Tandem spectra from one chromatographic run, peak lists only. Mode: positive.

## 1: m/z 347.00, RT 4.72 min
m/z (Th)              Relative intensity
98.984                1000
103.075               450
341.092               297
229.040               187
341.097               162
73.046                160
152.059               107
152.062               107
165.068               107
98.059                85
80.975                80
100.990               80
124.075               80
159.079               80
175.015               80
180.068               80
185.096               80
197.095               80
247.053               80
247.055               80
326.969               80
341.114               54

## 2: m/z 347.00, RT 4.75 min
m/z (Th)              Relative intensity
98.984                1000
103.076               324
103.078               215
341.092               205
152.063               179
98.989                177
73.046                155
87.044                154
152.061               128
229.042               128
341.095               128
164.069               102
165.071               102
341.101               102
97.064                77
167.084               77
167.086               77
167.089               77
180.068               77
190.093               77
228.095               77
228.109               77

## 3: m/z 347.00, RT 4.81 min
m/z (Th)              Relative intensity
98.984                1000
103.075               419
103.077               157
98.991                152
73.048                133
87.043                98
73.046                82
165.070               65
266.999               65
341.089               65
73.050                49
80.975                49
100.990               49
104.077               49
131.085               49
134.060               49
143.086               49
150.089               49
152.062               49
152.063               49
167.086               49
177.091               49

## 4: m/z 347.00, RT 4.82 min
m/z (Th)              Relative intensity
98.984                1000
98.987                338
103.075               284
341.089               127
87.044                87
73.046                85
341.097               85
243.113               71
266.998               71
87.042                58
143.087               57
165.070               57
165.072               57
166.076               57
167.088               57
228.091               57
229.042               57
229.046               57
265.060               57
266.991               57
80.975                42
101.095               42

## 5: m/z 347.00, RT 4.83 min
m/z (Th)              Relative intensity
98.984                1000
103.075               463
103.077               303
229.040               120
87.045                107
341.093               106
73.047                90
103.082               80
167.089               75
341.088               60
166.079               60
167.084               60
185.095               60
195.076               60
265.065               60
282.160               60
327.076               60
100.988               45
101.093               45
119.087               45
121.067               45
124.074               45

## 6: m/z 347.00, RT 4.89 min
m/z (Th)              Relative intensity
98.984                1000
103.075               299
103.078               294
229.040               181
341.089               155
341.095               155
98.980                143
91.055                129
152.060               129
152.067               129
341.101               129
73.047                103
87.045                103
166.076               103
167.084               103
175.077               103
215.107               103
131.087               77
159.083               77
165.070               77
166.079               77
166.080               77

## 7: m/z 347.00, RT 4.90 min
m/z (Th)              Relative intensity
98.984                1000
103.076               398
103.073               188
98.989                183
73.047                134
103.079               118
152.064               112
266.999               112
341.093               112
341.095               112
104.079               91
73.049                90
89.060                67
91.053                67
93.069                67
113.061               67
131.084               67
135.043               67
135.081               67
159.081               67
165.069               67
165.073               67

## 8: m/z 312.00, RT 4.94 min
m/z (Th)              Relative intensity
98.984                1000
98.988                150
215.024               143
215.027               89
153.070               72
152.063               70
233.037               70
251.045               70
265.020               61
265.022               61
215.030               53
174.993               52
228.097               52
229.102               52
251.048               52
77.038                43
171.079               43
207.032               43
228.093               43
248.984               43
152.066               35
165.090               35

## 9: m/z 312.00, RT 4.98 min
m/z (Th)              Relative intensity
98.983                1000
98.989                168
215.025               107
153.072               99
152.061               53
153.068               53
69.069                52
216.028               52
251.047               52
215.029               46
174.992               45
233.041               45
251.052               45
135.080               38
159.081               38
175.111               38
228.095               38
265.017               38
265.019               38
265.024               38
281.049               38
77.038                30

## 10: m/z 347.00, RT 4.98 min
m/z (Th)              Relative intensity
98.985                1000
103.076               486
98.989                295
341.094               180
73.047                154
87.043                154
161.098               129
87.047                103
152.061               103
159.082               103
166.078               103
166.088               103
91.055                77
97.065                77
98.059                77
133.102               77
164.072               77
165.073               77
167.088               77
173.096               77
180.066               77
183.080               77

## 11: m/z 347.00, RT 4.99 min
m/z (Th)              Relative intensity
98.984                1000
103.075               471
103.077               335
341.093               139
73.047                124
87.044                110
98.063                77
100.989               77
87.046                63
166.087               62
229.040               62
229.045               62
265.059               62
73.045                46
73.049                46
89.061                46
101.096               46
119.072               46
119.085               46
122.058               46
131.085               46
133.063               46

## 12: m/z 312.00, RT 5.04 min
m/z (Th)              Relative intensity
98.984                1000
98.991                126
153.070               119
215.025               79
290.185               71
290.189               70
152.062               64
215.022               63
77.039                49
73.048                42
233.034               42
233.036               42
248.986               42
251.051               42
290.182               36
80.974                35
161.096               35
281.051               35
229.098               28
265.016               28
290.199               21
291.193               21

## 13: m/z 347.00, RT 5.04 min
m/z (Th)              Relative intensity
98.984                1000
98.986                486
103.076               224
341.097               135
87.043                115
341.092               100
98.057                98
167.085               98
166.087               84
91.054                82
91.056                82
152.061               82
165.069               82
229.044               82
265.064               82
342.093               82
341.105               67
73.048                65
89.059                65
152.066               65
166.075               65
173.095               65

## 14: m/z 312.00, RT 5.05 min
m/z (Th)              Relative intensity
98.984                1000
98.989                172
215.026               115
290.185               87
233.034               69
290.190               65
153.070               60
152.061               49
153.066               33
251.046               32
251.048               32
99.004                27
153.074               27
251.053               27
147.081               27
228.095               27
233.037               27
248.988               27
290.173               22
77.037                21
98.060                21
136.075               21

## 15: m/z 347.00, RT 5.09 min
m/z (Th)              Relative intensity
98.985                1000
98.983                861
103.074               260
103.077               259
341.091               198
341.095               131
87.044                114
341.087               99
341.098               98
73.048                97
247.054               97
103.071               86
165.069               81
165.072               81
152.065               65
175.072               65
185.095               65
201.089               65
215.106               65
229.037               65
229.043               65
229.045               65

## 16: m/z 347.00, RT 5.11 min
m/z (Th)              Relative intensity
98.984                1000
103.075               239
341.095               114
341.091               113
87.044                75
152.062               50
152.063               50
163.075               50
165.072               50
166.076               50
166.080               50
228.093               50
229.042               50
247.051               50
342.098               50
342.100               50
87.041                38
87.045                38
73.045                38
80.975                38
91.056                38
107.072               38

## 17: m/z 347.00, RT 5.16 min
m/z (Th)              Relative intensity
98.984                1000
103.075               242
98.990                160
73.047                115
103.079               75
87.043                73
341.089               72
341.095               72
103.082               61
87.045                58
100.990               57
152.064               57
159.079               57
187.112               57
199.111               57
215.106               57
228.094               57
228.097               57
229.042               57
229.043               57
266.999               57
341.098               57

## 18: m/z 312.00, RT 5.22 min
m/z (Th)              Relative intensity
98.984                1000
215.026               138
215.023               115
153.069               86
152.062               86
251.046               79
153.066               64
215.029               51
233.034               43
233.036               43
265.019               42
152.067               36
207.033               35
229.099               35
248.989               35
281.048               35
215.033               29
152.058               29
157.101               28
164.073               28
169.100               28
172.083               28

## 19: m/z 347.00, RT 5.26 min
m/z (Th)              Relative intensity
98.984                1000
209.163               664
209.165               664
209.168               562
103.075               371
322.247               302
227.175               257
322.251               241
227.178               218
114.092               204
98.991                186
114.094               184
340.261               178
210.168               175
209.172               166
114.089               162
152.062               156
73.047                136
209.159               125
341.089               121
322.262               120
341.099               120

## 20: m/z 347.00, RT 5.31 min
m/z (Th)              Relative intensity
98.983                1000
209.163               926
103.075               674
322.251               548
114.091               408
103.073               265
227.174               260
227.178               234
340.260               234
340.262               234
98.988                211
96.079                211
209.171               195
322.256               191
341.091               183
152.062               160
226.190               160
323.256               160
340.251               141
340.266               141
227.169               141
210.169               137

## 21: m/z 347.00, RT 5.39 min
m/z (Th)              Relative intensity
98.984                1000
103.074               250
341.089               141
73.048                113
73.046                112
87.044                94
91.056                79
152.063               79
247.053               79
341.097               79
81.069                63
100.988               63
157.100               63
163.076               63
165.069               63
165.072               63
177.090               63
185.095               63
267.001               63
103.083               50
86.062                47
89.059                47

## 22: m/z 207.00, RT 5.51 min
m/z (Th)              Relative intensity
195.090               1000
196.098               805
196.101               551
196.095               462
143.075               286
143.071               253
196.108               132
197.102               124
191.004               111
191.002               111
79.055                88
91.054                88
77.038                77
143.055               67
79.053                66
93.069                65
143.080               57
143.081               57
143.059               57
197.100               56
73.047                54
107.048               54

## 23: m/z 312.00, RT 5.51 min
m/z (Th)              Relative intensity
98.984                1000
153.069               101
215.023               77
152.060               69
215.026               62
153.071               54
80.973                54
152.063               54
69.069                46
233.037               46
251.049               46
215.030               39
145.100               38
161.096               38
228.096               38
233.034               38
251.044               38
265.017               38
83.048                31
111.043               31
124.075               31
147.079               31

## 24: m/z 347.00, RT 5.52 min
m/z (Th)              Relative intensity
98.984                1000
103.074               386
341.089               206
341.095               183
73.047                182
152.062               159
166.078               159
229.040               159
98.990                156
103.072               145
87.044                139
163.075               137
165.069               137
185.095               137
161.096               114
165.072               114
209.165               114
229.045               114
341.099               92
341.101               92
96.082                91
97.063                91

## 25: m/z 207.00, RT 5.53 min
m/z (Th)              Relative intensity
196.098               1000
195.092               745
143.072               373
196.105               316
197.102               221
191.002               186
190.999               129
191.004               110
197.107               91
105.070               80
197.098               78
143.087               67
144.081               62
191.998               54
192.000               54
91.055                54
144.076               54
144.078               54
73.047                45
135.044               45
142.066               45
142.068               45

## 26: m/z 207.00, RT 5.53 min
m/z (Th)              Relative intensity
195.090               1000
196.098               997
195.093               886
143.072               349
191.002               151
197.102               126
197.099               109
197.095               85
190.999               75
105.068               75
143.078               70
196.118               60
190.996               59
77.039                58
197.107               53
195.119               52
91.055                49
144.078               49
144.075               41
73.046                41
105.070               33
81.071                33

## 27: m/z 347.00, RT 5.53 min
m/z (Th)              Relative intensity
98.984                1000
103.075               308
103.077               205
87.044                97
165.069               97
229.040               97
341.093               97
135.079               81
152.060               81
152.063               81
159.079               81
165.073               81
199.112               81
73.045                65
73.047                65
81.069                65
114.093               65
121.101               65
135.081               65
169.100               65
203.071               65
215.104               65

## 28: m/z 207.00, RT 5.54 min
m/z (Th)              Relative intensity
196.100               1000
195.092               949
143.072               332
191.000               124
197.101               124
191.005               74
196.120               67
91.054                67
143.080               53
73.046                48
143.082               46
197.094               44
197.097               43
77.039                43
81.069                42
105.071               42
144.077               42
195.115               37
144.075               36
115.054               36
142.066               36
91.052                30

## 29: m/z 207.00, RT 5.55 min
m/z (Th)              Relative intensity
195.091               1000
196.100               802
196.104               387
143.072               296
197.103               138
197.105               119
191.000               83
143.069               81
195.112               71
77.039                56
191.006               42
144.074               41
91.053                41
134.070               41
67.053                34
73.047                34
137.059               34
144.077               34
144.080               34
144.081               34
190.996               28
79.055                27

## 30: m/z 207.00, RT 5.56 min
m/z (Th)              Relative intensity
196.100               1000
195.092               987
143.072               330
197.103               145
191.003               107
191.000               102
142.065               70
144.077               65
197.098               57
143.067               57
91.054                41
79.054                41
77.039                40
105.071               35
142.062               35
129.069               35
196.120               31
144.085               30
79.057                29
144.081               29
127.053               29
128.064               29

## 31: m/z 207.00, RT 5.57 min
m/z (Th)              Relative intensity
195.092               1000
196.097               834
143.072               488
195.099               165
197.102               108
191.002               95
190.999               91
197.100               85
197.105               79
191.005               68
144.076               62
196.117               61
93.070                61
77.038                51
144.079               45
73.048                43
93.068                39
91.054                39
141.069               38
197.110               34
77.040                33
142.065               33

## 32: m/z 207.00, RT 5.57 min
m/z (Th)              Relative intensity
195.092               1000
196.099               824
196.097               724
143.072               305
191.000               123
197.104               117
91.054                73
196.121               63
191.004               55
77.039                55
93.070                48
144.077               47
77.038                42
143.067               39
143.082               39
191.007               36
144.080               36
197.110               31
73.046                30
95.084                30
105.068               30
105.072               30

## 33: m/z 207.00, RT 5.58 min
m/z (Th)              Relative intensity
196.098               1000
195.091               765
143.072               257
191.000               138
195.102               123
197.101               88
197.105               81
91.055                62
143.078               59
197.097               50
77.038                50
77.039                50
191.005               50
196.118               40
105.071               37
115.054               37
129.069               37
135.046               37
143.083               33
144.077               31
73.046                30
79.053                30

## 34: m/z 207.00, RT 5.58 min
m/z (Th)              Relative intensity
195.091               1000
196.100               855
143.074               249
191.000               149
77.039                117
197.103               106
91.053                90
197.107               67
144.077               64
143.081               52
67.055                48
135.046               48
144.075               48
143.083               43
79.054                41
197.097               41
93.071                41
69.069                40
73.047                40
115.055               40
129.067               40
135.080               40

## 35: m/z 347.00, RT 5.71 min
m/z (Th)              Relative intensity
98.983                1000
98.986                934
103.076               315
341.097               151
152.063               148
165.068               148
209.166               148
341.091               129
73.046                111
121.066               111
147.081               111
81.069                92
87.045                92
322.255               92
99.043                86
98.061                77
341.101               76
87.043                74
91.055                74
137.061               74
163.077               74
189.126               74

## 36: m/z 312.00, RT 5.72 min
m/z (Th)              Relative intensity
98.984                1000
98.989                163
215.027               129
215.023               82
233.034               81
152.059               69
153.069               69
153.071               69
251.048               58
248.987               58
251.044               46
143.086               46
152.062               46
152.063               46
152.068               46
157.102               46
185.095               46
187.075               46
187.114               46
193.084               46
80.974                35
123.046               35

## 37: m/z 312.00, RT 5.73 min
m/z (Th)              Relative intensity
98.984                1000
98.989                153
215.024               113
153.070               85
152.062               82
153.073               61
133.064               59
251.049               52
152.059               45
143.086               44
77.038                38
216.030               37
84.044                37
147.080               37
151.078               37
175.077               37
175.112               37
228.091               37
233.037               37
233.040               37
265.024               37
152.072               30

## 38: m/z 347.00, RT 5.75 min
m/z (Th)              Relative intensity
98.984                1000
103.075               197
209.165               162
341.091               122
87.044                108
340.255               108
157.100               94
103.079               84
322.251               82
341.099               81
209.172               68
209.161               68
209.168               68
73.047                67
96.082                67
152.063               67
161.097               67
173.093               67
189.091               67
227.174               67
340.261               67
86.061                54

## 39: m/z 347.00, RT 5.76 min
m/z (Th)              Relative intensity
98.984                1000
103.075               351
209.166               199
152.061               181
98.991                138
341.095               132
87.044                99
114.090               99
152.063               99
173.099               99
167.085               83
201.089               83
247.053               83
103.079               71
87.042                66
91.056                66
101.095               66
109.064               66
121.064               66
126.089               66
147.078               66
147.079               66

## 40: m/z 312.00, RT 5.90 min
m/z (Th)              Relative intensity
98.984                1000
215.024               109
265.020               81
153.069               74
152.061               73
152.063               65
233.034               49
251.045               49
145.102               49
175.110               49
80.975                41
119.085               41
131.087               41
149.058               41
281.056               41
215.020               34
77.038                32
77.039                32
93.069                32
93.071                32
105.071               32
121.066               32

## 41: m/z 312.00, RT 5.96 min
m/z (Th)              Relative intensity
98.984                1000
215.026               101
153.069               70
152.061               57
152.063               57
215.029               51
153.071               51
251.048               50
159.081               44
145.103               37
105.072               31
143.087               31
161.096               31
175.109               31
175.112               31
281.049               31
71.049                25
77.038                25
80.973                25
80.975                25
95.048                25
131.085               25

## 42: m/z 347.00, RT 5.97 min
m/z (Th)              Relative intensity
98.984                1000
103.076               333
103.074               226
209.165               126
227.174               112
73.047                101
103.072               81
209.168               75
114.091               74
166.087               74
189.090               74
341.092               74
87.045                63
80.973                62
113.106               62
137.060               62
151.072               62
152.061               62
153.068               62
159.116               62
161.060               62
166.084               62

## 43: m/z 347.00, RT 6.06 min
m/z (Th)              Relative intensity
98.985                1000
103.076               355
98.988                303
73.046                138
135.081               138
187.073               138
209.166               138
322.249               138
341.089               138
167.085               118
173.097               118
187.112               118
245.132               118
341.093               118
341.095               118
157.100               99
161.097               99
165.066               99
175.077               99
175.113               99
209.163               99
229.043               99

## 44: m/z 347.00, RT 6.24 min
m/z (Th)              Relative intensity
98.984                1000
98.982                743
103.076               556
103.074               370
341.090               278
341.097               252
180.063               247
341.093               204
98.988                198
180.066               198
173.095               173
187.114               173
86.059                149
152.063               149
157.100               149
185.095               149
209.096               149
213.124               149
98.991                142
91.053                124
123.082               124
135.079               124

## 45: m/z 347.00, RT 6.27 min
m/z (Th)              Relative intensity
98.984                1000
103.075               347
103.077               272
152.063               137
135.080               120
201.091               120
229.039               120
341.093               120
123.082               103
161.096               103
173.098               103
175.075               103
185.097               103
209.165               103
341.097               103
87.043                86
97.064                86
121.064               86
163.076               86
165.069               86
166.084               86
169.099               86

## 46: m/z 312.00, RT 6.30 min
m/z (Th)              Relative intensity
98.985                1000
215.024               116
153.070               104
251.045               68
152.061               58
152.063               57
145.102               57
161.095               57
161.096               57
189.090               57
128.061               47
135.080               47
157.101               47
159.114               47
175.112               47
233.036               47
233.037               47
215.029               39
251.051               38
251.059               38
77.038                38
77.041                38

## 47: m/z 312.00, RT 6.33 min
m/z (Th)              Relative intensity
98.984                1000
98.989                159
215.026               105
152.062               72
251.050               64
153.070               56
157.104               56
215.108               56
153.068               50
77.039                49
157.101               48
161.096               48
185.094               48
233.040               48
95.086                40
119.085               40
119.087               40
143.086               40
145.102               40
163.076               40
171.116               40
173.099               40

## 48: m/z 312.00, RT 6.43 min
m/z (Th)              Relative intensity
98.984                1000
98.989                214
215.026               109
153.070               62
157.101               62
135.079               53
159.117               53
233.037               53
233.039               53
251.046               53
213.128               44
133.101               44
143.085               44
147.079               44
147.081               44
187.076               44
189.091               44
189.093               44
203.108               44
228.091               44
93.070                35
95.085                35

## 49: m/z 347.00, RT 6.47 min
m/z (Th)              Relative intensity
98.984                1000
103.075               321
98.989                167
229.040               136
243.135               121
173.095               106
175.110               106
209.163               106
341.091               106
87.044                93
73.047                90
114.089               90
131.085               90
135.080               90
157.100               90
173.099               90
175.073               90
179.118               90
201.128               90
209.166               90
143.087               75
147.078               75

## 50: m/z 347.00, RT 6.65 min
m/z (Th)              Relative intensity
98.984                1000
103.075               319
98.989                191
265.157               102
265.152               90
341.091               80
86.059                79
143.084               79
163.073               79
185.094               79
341.095               79
341.099               70
135.081               68
147.079               68
149.058               68
159.082               68
167.086               68
183.115               68
187.112               68
209.166               68
213.090               68
229.122               68

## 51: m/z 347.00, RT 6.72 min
m/z (Th)              Relative intensity
98.983                1000
98.988                270
103.074               255
103.077               191
173.096               131
157.100               108
145.099               96
159.081               84
215.108               84
99.043                75
109.065               72
167.085               72
175.074               72
175.112               72
185.093               72
229.042               72
247.050               72
341.097               72
73.049                61
177.102               60
177.104               60
86.059                60

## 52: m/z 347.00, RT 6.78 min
m/z (Th)              Relative intensity
98.984                1000
98.987                380
103.075               292
98.981                199
103.078               183
87.044                177
86.059                174
341.095               172
159.115               155
159.080               139
73.046                138
341.089               138
185.094               121
185.098               121
135.080               120
189.094               120
123.082               103
147.079               103
161.096               103
165.068               103
167.082               103
177.090               103

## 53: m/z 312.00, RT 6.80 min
m/z (Th)              Relative intensity
98.984                1000
98.988                311
215.027               55
153.070               55
145.102               42
153.067               38
157.101               38
161.096               33
147.079               33
152.062               33
189.087               33
251.053               30
109.066               29
119.086               29
125.059               29
135.078               29
135.082               29
137.059               29
149.060               29
169.102               29
187.109               29
203.105               29

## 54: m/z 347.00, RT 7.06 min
m/z (Th)              Relative intensity
98.985                1000
103.074               178
103.076               170
173.096               78
159.082               69
143.087               62
73.046                61
137.057               61
189.091               61
213.125               61
229.122               61
147.081               53
201.089               52
147.079               52
119.086               52
161.096               52
211.112               52
228.095               52
143.084               44
341.093               44
171.118               44
201.092               44

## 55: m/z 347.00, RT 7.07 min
m/z (Th)              Relative intensity
98.984                1000
103.074               411
103.076               299
135.079               131
103.072               114
227.106               105
87.044                92
135.084               92
145.101               92
145.104               92
171.118               92
211.112               92
241.121               92
341.093               92
157.098               80
73.046                79
151.074               79
159.078               79
161.095               79
171.115               79
187.110               79
213.091               79

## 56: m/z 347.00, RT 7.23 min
m/z (Th)              Relative intensity
98.984                1000
98.987                501
103.075               444
147.081               232
173.093               211
103.073               197
135.080               186
179.119               186
175.074               166
173.096               164
109.064               163
152.062               163
171.079               163
229.039               163
341.091               163
124.998               140
145.101               140
157.100               140
159.118               140
187.111               140
199.110               140
211.112               140

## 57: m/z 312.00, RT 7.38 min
m/z (Th)              Relative intensity
98.984                1000
98.989                144
152.062               110
215.026               82
153.070               71
161.093               59
152.064               55
157.100               54
251.045               49
169.101               48
173.095               48
121.065               43
131.086               43
135.081               43
159.118               43
171.079               43
187.073               43
187.111               43
217.124               43
233.036               43
143.086               38
145.102               38

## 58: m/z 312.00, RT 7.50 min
m/z (Th)              Relative intensity
98.984                1000
215.024               116
215.027               110
173.093               93
228.095               76
157.101               69
143.084               69
145.102               69
135.079               61
153.069               61
251.048               61
233.039               54
213.128               53
159.081               46
159.082               46
133.100               46
135.081               46
145.099               46
147.081               46
149.093               46
155.084               46
159.118               46

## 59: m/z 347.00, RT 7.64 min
m/z (Th)              Relative intensity
98.985                1000
103.076               217
103.074               192
98.990                130
229.040               123
173.096               91
87.044                91
135.081               90
103.072               84
341.088               80
137.060               79
169.100               79
187.108               79
185.097               69
167.083               69
341.093               69
73.046                68
105.071               68
109.064               68
123.084               68
152.063               68
165.068               68

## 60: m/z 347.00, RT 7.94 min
m/z (Th)              Relative intensity
98.985                1000
103.074               333
103.077               251
159.079               238
341.093               236
98.990                210
171.116               196
199.110               196
152.063               177
229.040               177
159.082               158
213.127               158
135.080               157
157.103               157
187.108               157
341.097               138
137.059               138
145.100               138
147.080               138
177.087               138
177.090               138
181.101               138

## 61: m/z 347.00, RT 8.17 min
m/z (Th)              Relative intensity
98.984                1000
98.986                789
103.075               668
73.046                230
103.079               223
143.087               207
159.115               207
173.097               207
187.075               207
211.110               187
107.085               184
119.085               184
133.102               184
163.077               184
171.119               184
177.090               184
185.095               184
199.112               184
229.122               184
145.099               161
147.081               161
151.076               161

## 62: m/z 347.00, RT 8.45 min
m/z (Th)              Relative intensity
98.984                1000
103.075               431
173.096               289
341.095               213
157.100               211
185.097               193
159.079               191
185.094               173
143.086               172
171.118               172
201.127               172
229.122               172
135.079               155
341.088               155
93.069                154
145.102               154
135.082               153
159.082               153
175.077               153
187.112               153
137.058               152
149.061               152

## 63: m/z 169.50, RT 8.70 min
m/z (Th)              Relative intensity
98.985                1000
80.973                302
80.974                290
98.990                138
91.054                113
77.037                72
79.054                59
77.039                52
105.068               45
67.055                38
128.060               38
105.070               32
65.038                32
103.056               32
115.053               32
129.069               32
129.073               32
145.064               32
81.070                30
65.042                25
128.064               25
131.050               25

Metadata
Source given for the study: Water
Preparation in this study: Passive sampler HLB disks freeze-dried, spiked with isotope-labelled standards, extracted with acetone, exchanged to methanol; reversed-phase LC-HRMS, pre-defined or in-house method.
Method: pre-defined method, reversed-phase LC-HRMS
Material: drinking water passive sampler extract
